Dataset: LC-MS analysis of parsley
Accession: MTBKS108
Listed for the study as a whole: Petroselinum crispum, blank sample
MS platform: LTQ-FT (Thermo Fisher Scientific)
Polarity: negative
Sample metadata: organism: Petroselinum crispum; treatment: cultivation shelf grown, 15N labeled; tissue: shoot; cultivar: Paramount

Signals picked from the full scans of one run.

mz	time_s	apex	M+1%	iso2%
502.523	3370	5.2e4	-	-
1173.810	3370	4.4e4	-	-
425.213	3370	4.3e4	-	-
615.033	3370	2.1e4	-	-
1381.892	3372	8.6e4	-	-
1105.525	3372	6.5e4	-	-
865.222	3372	6.1e4	113	-
557.101	3372	5.9e4	-	-
368.520	3372	5.7e4	-	-
345.487	3372	5.6e4	-	-
1205.337	3372	5.0e4	-	-
1121.283	3372	3.2e4	-	-
539.598	3372	2.8e4	-	-
995.377	3374	1.0e5	41	-
1125.889	3374	9.1e4	-	-
1343.900	3374	7.5e4	-	-
613.696	3374	7.2e4	-	-
671.967	3374	6.4e4	-	-
557.063	3374	3.5e4	-	-
615.447	3374	2.9e4	-	-
552.296	3374	2.7e4	-	-
563.839	3377	1.0e5	-	-
557.106	3377	9.5e4	-	-
846.082	3377	9.5e4	-	-
1144.790	3377	7.8e4	90	-
751.780	3377	6.8e4	-	-
841.132	3377	6.3e4	-	-
1129.425	3377	5.6e4	-	-
960.969	3377	5.2e4	-	-
516.233	3377	4.7e4	-	-
844.095	3377	4.5e4	-	-
1118.881	3377	4.4e4	-	-
1351.842	3377	4.2e4	-	-
559.440	3377	4.0e4	-	-
963.544	3377	3.9e4	-	-
520.971	3377	3.8e4	-	-
750.995	3377	3.3e4	-	-
557.072	3377	3.0e4	-	-
558.583	3377	2.7e4	-	-
557.202	3377	2.3e4	-	-
690.952	3379	1.1e5	-	-
481.136	3379	1.1e5	-	-
610.570	3379	1.1e5	-	-
673.226	3379	1.1e5	-	-
847.078	3379	1.0e5	-	-
839.169	3379	9.2e4	-	-
959.323	3379	9.1e4	-	-
483.726	3379	8.5e4	-	-
1381.870	3379	8.2e4	-	-
966.134	3379	7.5e4	-	-
615.798	3379	7.4e4	-	-
479.852	3379	7.1e4	-	-
1105.504	3379	7.1e4	-	-
789.654	3379	6.8e4	-	-
520.719	3379	6.6e4	-	-
560.761	3379	6.3e4	-	-
482.427	3379	6.1e4	-	-
1114.709	3379	5.4e4	-	-
517.347	3379	5.3e4	-	-
921.262	3379	4.6e4	-	-
327.662	3379	3.8e4	-	-
564.281	3379	3.7e4	-	-
675.756	3381	1.1e5	-	-
518.840	3381	9.5e4	-	-
1348.941	3381	8.9e4	-	-
845.087	3381	7.9e4	-	-
480.493	3381	7.6e4	-	-
840.150	3381	4.8e4	-	-
611.608	3381	4.4e4	-	-
1115.830	3381	4.3e4	-	-
1114.986	3381	4.3e4	105	-
554.839	3381	4.1e4	-	-
451.073	3381	4.0e4	-	-
1118.228	3381	3.7e4	-	-
557.077	3381	3.6e4	-	-
449.382	3381	3.6e4	-	-
516.852	3381	3.6e4	-	-
448.541	3381	3.5e4	-	-
1116.473	3381	3.4e4	-	-
1116.533	3381	2.9e4	-	-
1114.881	3381	2.8e4	-	-
1114.911	3381	2.8e4	98	-
327.667	3381	2.5e4	-	-
557.051	3381	2.3e4	-	-
1114.602	3381	2.2e4	149	-
552.765	3383	8.6e4	-	-
223.262	3383	7.8e4	-	-
559.452	3383	7.1e4	-	-
518.093	3383	6.5e4	-	-
519.590	3383	6.4e4	85	-
1126.910	3383	4.9e4	-	-
480.815	3383	4.7e4	-	-
345.483	3383	4.5e4	-	-
450.791	3383	4.5e4	-	-
517.596	3383	4.4e4	-	-
1124.279	3383	3.8e4	-	-
1114.852	3383	3.6e4	-	-
557.082	3383	3.3e4	-	-
1125.583	3383	3.1e4	-	-
1116.639	3383	2.7e4	-	-
